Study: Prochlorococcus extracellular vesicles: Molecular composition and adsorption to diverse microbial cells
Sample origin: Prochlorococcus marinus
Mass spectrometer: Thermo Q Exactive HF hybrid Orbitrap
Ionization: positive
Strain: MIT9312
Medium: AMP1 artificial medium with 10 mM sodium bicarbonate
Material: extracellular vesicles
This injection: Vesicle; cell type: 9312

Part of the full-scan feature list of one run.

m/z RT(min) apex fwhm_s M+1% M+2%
225.160 6.71 3.9e4 26 - -
445.165 6.72 1.3e5 115 - -
267.226 6.72 7.0e4 298 - -
274.057 6.72 4.6e4 33 - -
173.129 6.74 5.0e4 236 - -
210.160 6.75 9.7e4 167 - -
152.118 6.77 4.4e4 7 - -
225.123 6.77 4.0e4 39 - -
199.119 6.77 3.8e4 32 - -
227.139 6.79 3.8e4 18 - -
191.111 6.80 4.1e4 7 - -
239.175 6.82 4.1e4 10 - -
305.157 6.82 4.0e4 16 - -
724.506 6.82 3.8e4 15 - -
188.128 6.83 5.2e4 36 - -
84.058 6.85 5.4e4 306 - -
84.081 6.87 5.0e4 10 - -
238.119 6.88 5.9e4 145 - -
407.374 6.88 5.1e4 48 - -
137.107 6.88 3.9e4 56 - -
211.119 6.90 7.8e4 156 - -
207.124 6.90 5.7e4 119 - -
196.108 6.90 5.1e4 141 - -
390.348 6.90 4.7e4 47 - -
277.095 6.90 4.0e4 51 - -
120.066 6.91 4.2e4 65 - -
306.181 6.93 5.0e4 75 - -
147.080 6.93 4.2e4 65 - -
184.064 6.98 1.7e5 16 - -
194.104 6.99 4.7e4 88 - -
197.128 7.01 5.1e4 219 - -
116.144 7.01 3.8e4 52 - -
98.097 7.04 3.9e4 10 - -
259.255 7.07 5.7e4 80 - -
432.280 7.07 4.7e4 25 - -
187.144 7.09 8.6e4 311 - -
129.139 7.09 8.3e4 107 - -
196.108 7.09 5.7e4 71 - -
156.991 7.09 4.3e4 22 - -
261.160 7.09 4.2e4 51 - -
300.192 7.10 9.1e4 57 - -
337.983 7.10 9.0e4 50 - -
208.181 7.10 6.9e4 92 - -
86.097 7.12 3.0e5 23 - -
120.081 7.12 3.9e4 24 - -
152.118 7.14 4.5e4 13 - -
264.145 7.14 4.1e4 7 - -
126.896 7.15 1.1e5 43 - -
120.102 7.15 3.8e4 19 - -
152.093 7.17 4.3e4 31 - -
226.211 7.20 1.0e5 107 - -
165.924 7.20 6.8e4 48 - -
202.144 7.20 4.5e4 18 - -
80.948 7.22 4.2e4 13 - -
313.044 7.23 4.0e4 91 - -
408.368 7.25 4.0e4 21 - -
273.298 7.25 4.0e4 17 - -
423.183 7.26 1.3e5 410 - -
354.051 7.26 1.1e5 364 - -
137.107 7.26 4.3e4 70 - -
415.104 7.26 4.2e4 57 - -
194.128 7.28 6.7e4 59 - -
213.123 7.28 6.6e4 156 - -
183.113 7.28 5.9e4 71 - -
159.113 7.28 4.9e4 238 - -
185.092 7.28 4.5e4 109 - -
124.898 7.30 1.1e5 44 - -
184.108 7.30 6.9e4 119 - -
163.123 7.30 6.3e4 296 - -
115.050 7.30 4.5e4 35 - -
99.069 7.30 4.4e4 89 - -
227.980 7.31 1.4e5 42 - -
142.119 7.33 2.2e5 12 - -
96.064 7.34 7.9e4 162 - -
127.073 7.36 1.5e5 15 - -
335.985 7.36 6.5e4 49 - -
113.108 7.38 1.2e5 94 - -
167.922 7.38 6.5e4 51 - -
182.129 7.38 5.5e4 351 - -
181.134 7.38 4.3e4 18 - -
225.123 7.38 4.0e4 5 - -
141.147 7.39 4.0e4 11 - -
587.453 7.41 1.6e5 187 - -
164.082 7.41 8.4e4 199 - -
208.133 7.41 8.2e4 171 - -
392.098 7.41 8.0e4 154 - -
150.066 7.41 7.7e4 152 - -
173.082 7.41 5.0e4 90 - -
439.891 7.41 4.9e4 25 - -
192.088 7.41 4.9e4 144 - -
232.119 7.41 4.8e4 84 - -
156.102 7.41 4.8e4 86 - -
160.097 7.41 4.5e4 104 - -
209.103 7.41 4.0e4 17 - -
108.056 7.42 7.2e4 106 - -
252.144 7.42 4.0e4 32 - -
150.112 7.44 1.1e5 27 - -
225.982 7.44 1.1e5 39 - -
189.114 7.44 6.4e4 103 - -
182.092 7.44 5.7e4 76 - -
204.124 7.44 4.7e4 82 - -
152.093 7.44 4.6e4 64 - -
212.024 7.44 4.3e4 62 - -
125.108 7.46 4.3e5 508 - -
137.071 7.46 5.9e4 174 - -
120.056 7.46 4.7e4 70 - -
294.952 7.46 4.0e4 15 - -
141.077 7.47 8.3e4 90 - -
162.103 7.47 6.9e4 67 - -
187.098 7.47 5.7e4 80 - -
198.112 7.47 4.6e4 78 - -
150.128 7.47 4.2e4 209 - -
106.065 7.47 4.1e4 13 - -
205.119 7.47 3.9e4 43 - -
136.087 7.49 4.2e5 137 9 -
136.051 7.49 1.7e5 41 - -
177.114 7.49 1.1e5 91 - -
140.682 7.49 8.7e4 86 - -
141.547 7.49 7.4e4 55 - -
114.103 7.49 5.4e4 154 - -
183.124 7.49 4.6e4 90 - -
86.080 7.49 4.5e4 60 - -
114.055 7.49 4.4e4 15 - -
239.223 7.49 4.3e4 19 - -
121.076 7.49 4.2e4 114 - -
214.108 7.49 3.8e4 13 - -
197.103 7.51 5.2e4 106 - -
102.075 7.51 4.1e4 22 - -
193.170 7.51 3.9e4 44 - -
130.159 7.52 2.9e5 198 - -
101.116 7.52 3.9e4 79 - -
129.077 7.54 1.0e5 166 - -
128.118 7.54 4.2e4 87 - -
381.110 7.55 1.0e5 74 - -
169.108 7.55 7.8e4 100 - -
180.113 7.55 5.6e4 140 - -
538.163 7.55 4.0e4 30 - -
223.217 7.55 3.8e4 66 - -
395.125 7.55 3.8e4 23 - -
129.102 7.57 9.6e4 197 - -
156.113 7.57 5.3e4 92 - -
156.991 7.57 4.4e4 31 - -
168.088 7.57 3.9e4 76 - -
334.022 7.57 3.9e4 23 - -
113.082 7.60 1.1e5 122 - -
111.075 7.60 5.7e4 81 - -
245.150 7.60 4.4e4 95 - -
803.558 7.60 4.0e4 10 - -
236.164 7.60 3.8e4 9 - -
157.108 7.62 1.8e5 112 - -
164.093 7.62 1.4e5 136 - -
146.117 7.62 1.4e5 163 - -
223.192 7.62 1.1e5 127 - -
84.056 7.62 9.4e4 128 - -
532.203 7.62 6.9e4 57 - -
167.079 7.62 6.8e4 167 - -
153.113 7.62 6.1e4 92 - -
182.190 7.62 5.0e4 52 - -
91.051 7.62 4.7e4 35 - -
208.119 7.62 3.9e4 16 - -
352.321 7.62 3.9e4 7 - -
106.087 7.63 3.0e5 181 - -
86.061 7.63 2.0e5 187 - -
175.098 7.63 1.7e5 150 - -
251.223 7.63 8.4e4 114 - -
127.098 7.63 7.9e4 84 - -
335.158 7.63 4.4e4 18 - -
173.092 7.63 4.0e4 11 - -
183.088 7.63 3.9e4 33 - -
131.118 7.65 3.4e5 476 - -
126.077 7.65 5.6e4 211 - -
107.061 7.65 4.9e4 161 - -
152.118 7.65 3.9e4 7 - -
166.083 7.66 6.0e4 38 - -
141.202 7.68 5.4e4 30 - -
194.104 7.68 5.2e4 58 - -
183.975 7.68 4.2e4 18 - -
101.116 7.68 4.0e4 28 - -
235.081 7.70 1.3e5 179 - -
131.126 7.70 1.2e5 138 - -
155.093 7.70 8.5e4 88 - -
154.061 7.70 5.4e4 46 - -
218.103 7.70 4.7e4 130 - -
172.133 7.70 4.0e4 31 - -
133.076 7.70 4.0e4 58 - -
198.112 7.70 4.0e4 8 - -
195.088 7.71 6.6e4 144 - -
167.068 7.71 5.6e4 88 - -
191.111 7.71 5.6e4 63 - -
98.097 7.71 4.6e4 39 - -
107.072 7.71 4.1e4 24 - -
256.059 7.71 3.8e4 9 - -
142.119 7.73 2.3e5 16 - -
176.093 7.73 1.6e5 91 - -
264.159 7.73 5.1e4 113 - -
186.944 7.73 4.2e4 15 - -
225.029 7.73 4.1e4 9 - -
194.129 7.73 4.1e4 12 - -
122.007 7.74 7.8e4 43 - -
183.073 7.74 7.2e4 37 - -
191.104 7.74 4.6e4 20 - -
181.040 7.74 4.3e4 17 - -
103.098 7.74 4.1e4 14 - -
137.984 7.74 3.8e4 18 - -
165.067 7.76 4.6e5 82 11 -
209.052 7.76 1.1e5 52 - -
143.114 7.76 9.6e4 137 - -
170.093 7.76 7.7e4 112 - -
163.033 7.76 7.3e4 28 - -
319.055 7.76 6.7e4 21 - -
121.040 7.76 5.8e4 21 - -
198.124 7.76 4.9e4 100 - -
148.993 7.76 4.6e4 22 - -
197.008 7.76 3.9e4 10 - -
87.094 7.77 2.6e5 22 - -
96.056 7.77 1.1e5 120 - -
179.054 7.77 8.2e4 63 - -
124.044 7.77 7.2e4 66 - -
181.031 7.77 6.2e4 36 - -
212.033 7.77 5.4e4 16 - -
195.149 7.77 4.2e4 32 - -
141.051 7.79 2.0e5 79 - -
124.041 7.79 1.9e5 69 - -
275.091 7.79 1.6e5 89 - -
274.057 7.79 7.8e4 29 - -
146.093 7.79 6.7e4 68 - -
199.119 7.79 4.5e4 42 - -
150.077 7.79 4.3e4 65 - -
187.108 7.81 1.1e5 137 - -
160.133 7.81 8.1e4 185 - -
220.925 7.81 6.4e4 89 - -
220.119 7.81 5.3e4 115 - -
165.139 7.81 4.7e4 56 - -
143.067 7.81 4.6e4 29 - -
165.062 7.82 1.6e5 85 - -
98.080 7.82 1.0e5 103 - -
131.081 7.82 6.4e4 93 - -
224.038 7.82 4.0e4 30 - -
463.163 7.84 7.1e4 66 - -
97.992 7.84 6.6e4 66 - -
82.014 7.84 6.1e4 39 - -
171.088 7.84 4.4e4 73 - -
103.087 7.85 5.0e5 15 - -
119.082 7.85 4.6e5 11 - -
180.044 7.85 4.2e5 61 - -
151.035 7.85 1.5e5 106 - -
130.061 7.85 7.1e4 118 - -
178.098 7.85 6.6e4 110 - -
85.040 7.87 1.8e5 103 - -
104.107 7.87 6.1e4 96 - -
105.066 7.87 5.9e4 143 - -
182.078 7.87 5.9e4 67 - -
236.128 7.87 5.1e4 306 - -
192.124 7.87 4.4e4 47 - -
125.038 7.89 2.2e5 76 - -
186.124 7.89 1.9e5 122 - -
165.071 7.90 1.4e5 82 - -
172.109 7.90 5.3e4 133 - -
296.046 7.90 5.1e4 73 - -
240.171 7.90 4.0e4 11 - -
449.147 7.92 5.0e5 64 11 -
531.201 7.92 4.0e5 72 - -
367.094 7.92 2.5e5 74 - -
309.041 7.92 2.0e5 81 - -
143.120 7.92 1.9e5 140 - -
150.103 7.92 1.6e5 108 - -
352.201 7.92 8.5e4 41 - -
155.081 7.92 8.3e4 146 - -
144.113 7.92 8.3e4 69 - -
158.092 7.92 7.5e4 132 - -
161.082 7.92 7.5e4 100 - -
196.145 7.92 5.9e4 32 - -
205.108 7.92 5.7e4 236 - -
125.090 7.92 5.3e4 98 - -
259.255 7.92 4.5e4 6 - -
102.075 7.92 4.3e4 17 - -
252.144 7.92 4.2e4 48 - -
164.118 7.92 4.0e4 17 - -
151.061 7.92 4.0e4 36 - -
242.223 7.93 4.5e5 66 19 -
292.035 7.93 1.8e5 21 - -
134.071 7.93 1.2e5 113 - -
235.143 7.93 9.5e4 34 - -
155.129 7.93 9.1e4 152 - -
141.547 7.93 8.1e4 33 - -
201.039 7.93 8.0e4 27 - -
588.457 7.93 6.4e4 88 - -
294.020 7.93 3.8e4 22 - -
270.279 7.95 1.2e5 344 - -
238.119 7.98 4.3e4 15 - -
107.050 8.00 4.8e4 126 - -
179.962 8.01 6.0e4 18 - -
121.975 8.01 5.5e4 79 - -
276.196 8.03 1.3e5 333 - -
273.148 8.03 9.0e4 22 - -
319.194 8.03 8.7e4 22 - -
294.032 8.03 7.0e4 22 - -
217.894 8.03 6.1e4 29 - -
391.284 8.03 5.4e4 50 - -
317.196 8.05 2.3e5 23 - -
177.965 8.05 6.9e4 20 - -
328.000 8.05 5.7e4 27 - -
164.930 8.06 7.8e4 40 - -
166.108 8.06 7.1e4 34 - -
349.994 8.06 5.1e4 16 - -
80.948 8.08 2.0e5 53 - -
161.033 8.08 1.1e5 34 - -
140.057 8.08 5.7e4 120 - -
163.030 8.08 4.1e4 29 - -
115.059 8.09 4.2e4 27 - -
329.997 8.09 4.2e4 12 - -
225.025 8.09 4.1e4 20 - -
205.041 8.09 3.8e4 23 - -
82.946 8.11 7.9e4 52 - -
142.948 8.13 7.8e4 58 - -
115.050 8.13 4.9e4 61 - -
215.897 8.14 4.7e4 34 - -
223.033 8.16 4.0e4 28 - -
198.862 8.16 4.0e4 23 - -
203.043 8.17 6.7e4 32 - -
292.023 8.17 6.7e4 34 - -
383.218 8.17 4.1e4 72 - -
208.116 8.19 1.7e5 21 - -
191.089 8.22 1.4e5 20 - -
354.036 8.22 7.9e4 49 - -
191.104 8.22 5.6e4 31 - -
148.097 8.24 3.6e5 157 - -
203.007 8.24 1.3e5 78 - -
94.547 8.24 5.0e4 24 - -
260.965 8.24 4.3e4 38 - -
183.975 8.25 5.2e4 47 - -
131.090 8.25 4.0e4 21 - -
172.133 8.25 3.9e4 11 - -
300.181 8.29 6.6e4 20 - -
221.128 8.30 1.5e5 92 - -
365.207 8.32 5.4e4 36 - -
250.144 8.32 4.1e4 42 - -
214.943 8.40 4.7e4 39 - -
182.190 8.43 8.6e4 25 - -
185.031 8.43 3.9e4 26 - -
162.112 8.45 9.4e4 19 - -
216.124 8.48 4.0e4 9 - -
116.144 8.49 4.5e4 50 - -
270.148 8.53 6.6e4 66 - -
141.547 8.53 5.5e4 9 - -
311.068 8.56 6.0e4 48 - -
152.057 8.56 5.6e4 16 - -
89.071 8.67 6.0e4 12 - -
183.143 8.69 9.6e4 83 - -
191.093 8.69 4.6e4 16 - -
244.033 8.72 7.5e4 77 - -
759.089 8.75 6.1e4 64 - -
224.036 8.79 4.8e4 62 - -
93.022 8.79 4.2e4 16 - -
215.094 8.83 1.4e5 81 - -
119.082 8.85 3.0e5 7 - -
192.062 8.86 1.1e5 123 - -
194.085 8.88 3.8e5 108 - -
155.154 8.88 4.8e4 8 - -
341.009 8.93 5.2e4 33 - -
89.071 8.93 5.1e4 14 - -
123.040 8.96 4.7e5 9 8 -
124.087 8.97 5.2e5 11 - -
722.015 8.97 1.2e5 82 - -
84.081 8.97 4.5e4 12 - -
716.024 9.01 1.7e5 112 - -
757.092 9.01 8.0e4 85 - -
202.041 9.01 4.0e4 29 - -
123.075 9.01 3.8e4 74 - -
95.061 9.02 3.1e5 20 - -
755.096 9.02 7.7e4 43 - -
214.943 9.04 4.4e4 20 - -
345.002 9.05 7.4e4 49 - -
724.013 9.05 5.9e4 36 - -
260.060 9.07 5.3e4 14 - -
873.572 9.07 3.8e4 7 - -
154.061 9.07 3.8e4 12 - -
343.006 9.08 9.2e4 95 - -
123.040 9.10 4.5e5 4 - -
193.108 9.12 5.7e4 15 - -
107.049 9.12 3.8e4 17 - -
262.057 9.13 4.7e4 7 - -
124.087 9.15 4.3e5 27 - -
101.071 9.18 4.1e5 23 - -
228.207 9.19 8.2e4 35 - -
211.180 9.26 9.7e4 47 - -
192.138 9.27 1.5e5 19 - -
710.570 9.27 3.8e4 19 - -
714.028 9.29 9.4e4 61 - -
127.050 9.30 9.9e4 22 - -
720.019 9.32 1.8e5 109 - -
718.021 9.34 2.0e5 112 - -
524.560 9.34 4.3e4 9 - -
122.071 9.37 4.0e5 20 - -
224.034 9.38 5.0e4 24 - -
143.120 9.40 5.3e4 20 - -
139.050 9.41 3.9e5 10 9 -
224.128 9.41 2.9e5 186 - -
116.071 9.41 1.2e5 15 - -
115.095 9.43 4.7e4 9 - -
